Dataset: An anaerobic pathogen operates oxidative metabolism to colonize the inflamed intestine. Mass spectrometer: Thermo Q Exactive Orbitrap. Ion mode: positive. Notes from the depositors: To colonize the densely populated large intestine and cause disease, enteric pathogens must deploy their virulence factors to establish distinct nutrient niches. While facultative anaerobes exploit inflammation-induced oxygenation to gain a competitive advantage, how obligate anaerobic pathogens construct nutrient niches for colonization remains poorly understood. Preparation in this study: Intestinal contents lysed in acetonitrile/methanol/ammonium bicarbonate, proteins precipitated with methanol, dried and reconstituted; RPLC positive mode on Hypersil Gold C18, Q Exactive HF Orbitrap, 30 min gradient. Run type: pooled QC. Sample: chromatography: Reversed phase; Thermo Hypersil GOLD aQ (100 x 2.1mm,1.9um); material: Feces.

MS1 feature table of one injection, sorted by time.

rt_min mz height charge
3.25 304.150 1.1e6 -
3.25 271.129 8.8e5 1
3.25 319.129 4.4e5 -
3.27 260.161 2.7e6 1
3.27 246.145 2.4e6 1
3.27 331.198 1.8e6 1
3.27 442.230 8.2e5 -
3.27 286.176 7.2e5 1
3.27 250.032 5.8e5 -
3.27 353.180 4.4e5 -
3.27 258.218 3.9e5 -
3.30 425.239 2.1e6 -
3.30 118.086 2.1e6 -
3.30 302.177 1.4e6 2
3.30 249.127 9.1e5 -
3.30 267.147 8.6e5 -
3.30 201.171 7.0e5 -
3.30 486.246 6.5e5 3
3.30 420.123 6.4e5 -
3.30 332.182 5.2e5 -
3.30 213.123 4.1e5 -
3.32 281.150 1.4e6 -
3.32 439.677 1.4e6 2
3.32 324.155 5.9e5 1
3.32 132.102 3.3e5 -
3.35 297.156 3.4e5 -
3.37 294.181 2.2e6 1
3.37 363.141 9.8e5 -
3.37 281.107 8.0e5 -
3.37 201.147 6.7e5 -
3.37 408.114 4.9e5 -
3.37 348.140 4.8e5 -
3.37 289.139 4.0e5 -
3.40 367.205 2.5e6 -
3.40 212.149 1.6e6 -
3.40 217.105 1.3e6 -
3.40 274.176 4.2e5 -
3.40 240.181 4.1e5 -
3.40 318.166 3.5e5 -
3.42 242.100 2.2e6 -
3.42 384.115 1.3e6 1
3.42 196.097 9.2e5 -
3.42 316.187 7.9e5 1
3.42 330.166 5.4e5 -
3.44 318.202 5.9e5 -
3.44 208.061 4.7e5 -
3.44 180.088 4.3e5 -
3.47 368.145 9.0e5 -
3.47 158.081 8.4e5 1
3.47 320.182 5.3e5 -
3.49 173.165 4.8e5 -
3.49 412.165 3.7e5 1
3.52 376.172 5.0e5 -
3.52 263.103 4.2e5 -
3.52 258.661 3.7e5 -
3.54 304.150 2.8e6 1
3.54 143.118 5.5e5 -
3.54 336.202 3.4e5 -
3.56 118.086 2.1e6 -
3.56 247.129 1.5e6 -
3.56 416.287 7.5e5 -
3.56 304.187 7.0e5 1
3.56 448.205 5.8e5 -
3.56 458.309 4.8e5 -
3.56 229.658 4.8e5 -
3.56 253.118 4.6e5 1
3.56 397.245 4.2e5 -
3.56 347.193 3.4e5 -
3.56 343.161 3.4e5 -
3.59 259.171 9.9e5 -
3.59 362.156 8.8e5 1
3.59 243.134 7.7e5 -
3.59 342.156 4.5e5 -
3.59 463.204 3.9e5 -
3.59 322.176 3.8e5 -
3.61 341.156 8.3e5 -
3.61 318.166 5.1e5 -
3.61 362.192 4.6e5 -
3.64 246.145 2.5e6 1
3.64 187.144 2.2e6 -
3.64 290.171 1.4e6 -
3.64 284.124 9.1e5 -
3.64 196.097 7.1e5 -
3.64 176.071 5.8e5 -
3.66 419.178 6.8e5 -
3.66 331.198 6.7e5 -
3.66 317.182 6.1e5 -
3.66 90.526 5.2e5 -
3.66 167.045 5.0e5 -
3.66 490.161 4.2e5 -
3.66 259.075 4.1e5 -
3.66 76.040 3.8e5 -
3.69 237.124 2.5e6 1
3.69 228.069 2.5e6 1
3.69 217.064 9.7e5 -
3.69 189.069 6.9e5 -
3.69 309.145 3.5e5 -
3.72 279.134 2.7e6 1
3.72 260.161 2.1e6 1
3.72 181.050 6.3e5 -
3.72 285.160 5.3e5 1
3.72 391.087 4.1e5 -
3.74 223.108 1.3e6 -
3.74 237.160 1.3e6 -
3.74 395.156 7.0e5 -
3.77 238.094 1.4e6 -
3.77 274.176 1.0e6 1
3.77 295.166 7.8e5 -
3.77 361.172 6.9e5 -
3.79 307.166 2.0e6 1
3.79 356.120 1.7e6 -
3.79 242.187 6.1e5 -
3.79 362.192 4.6e5 -
3.82 348.177 7.1e5 1
3.84 307.140 1.6e6 -
3.84 220.118 6.4e5 -
3.84 304.151 5.9e5 -
3.84 347.193 3.8e5 -
3.87 349.197 2.7e6 -
3.87 332.182 7.8e5 -
3.87 406.201 4.6e5 -
3.87 375.224 4.1e5 -
3.92 208.061 1.3e6 -
3.92 216.102 1.2e6 -
3.92 338.171 1.1e6 -
3.92 300.192 8.6e5 -
3.92 391.208 6.9e5 1
3.92 222.113 5.3e5 -
3.92 106.086 5.2e5 -
3.92 295.165 5.0e5 -
3.92 276.171 4.2e5 -
3.92 190.050 3.7e5 -
3.94 425.240 7.8e5 -
3.94 242.186 7.5e5 -
3.94 520.225 6.7e5 -
3.94 240.084 4.4e5 -
3.94 132.102 4.2e5 -
3.97 318.166 7.0e5 -
3.97 226.108 5.0e5 -
3.99 201.147 1.4e6 -
3.99 315.166 1.0e6 1
3.99 491.199 7.3e5 1
3.99 401.287 6.8e5 -
3.99 340.187 3.8e5 -
4.02 416.287 7.2e5 1
4.02 375.224 5.6e5 -
4.02 208.647 5.4e5 2
4.02 332.218 5.3e5 -
4.04 267.168 5.5e5 -
4.04 273.145 4.7e5 -
4.04 74.096 4.1e5 -
4.07 243.134 1.2e6 -
4.07 76.039 3.7e5 -
4.07 362.156 3.6e5 -
4.09 368.229 1.7e6 -
4.09 255.134 1.4e6 -
4.09 364.223 7.6e5 -
4.09 378.103 5.5e5 -
4.09 151.039 5.1e5 -
4.09 361.077 5.0e5 -
4.09 317.182 4.4e5 -
4.09 237.124 4.2e5 -
4.12 258.169 1.1e6 -
4.12 304.151 1.0e6 1
4.12 299.124 9.6e5 -
4.12 433.193 6.4e5 1
4.12 361.172 4.8e5 1
4.12 157.086 4.0e5 -
4.12 432.246 4.0e5 -
4.12 170.081 3.7e5 -
4.12 127.039 3.5e5 -
4.14 387.188 9.8e5 1
4.14 377.146 4.3e5 -
4.14 369.177 4.0e5 -
4.14 347.193 3.3e5 -
4.17 345.131 1.9e6 1
4.17 257.174 1.7e6 2
4.17 513.340 1.6e6 1
4.17 226.071 3.4e5 -
4.19 362.156 2.4e6 -
4.19 417.246 1.6e6 -
4.19 364.223 9.4e5 1
4.19 389.690 9.3e5 2
4.19 265.145 7.2e5 -
4.19 368.145 6.7e5 -
4.22 348.177 2.4e6 1
4.22 270.193 1.1e6 -
4.24 318.166 2.8e6 -
4.24 222.088 1.4e6 -
4.24 269.111 6.7e5 -
4.24 290.171 5.2e5 -
4.24 302.171 4.9e5 -
4.24 332.218 4.7e5 -
4.24 472.241 3.6e5 -
4.27 308.197 2.4e6 -
4.27 406.209 9.7e5 -
4.27 147.044 5.0e5 -
4.27 491.199 4.7e5 -
4.27 302.208 3.7e5 -
4.27 229.658 3.6e5 -
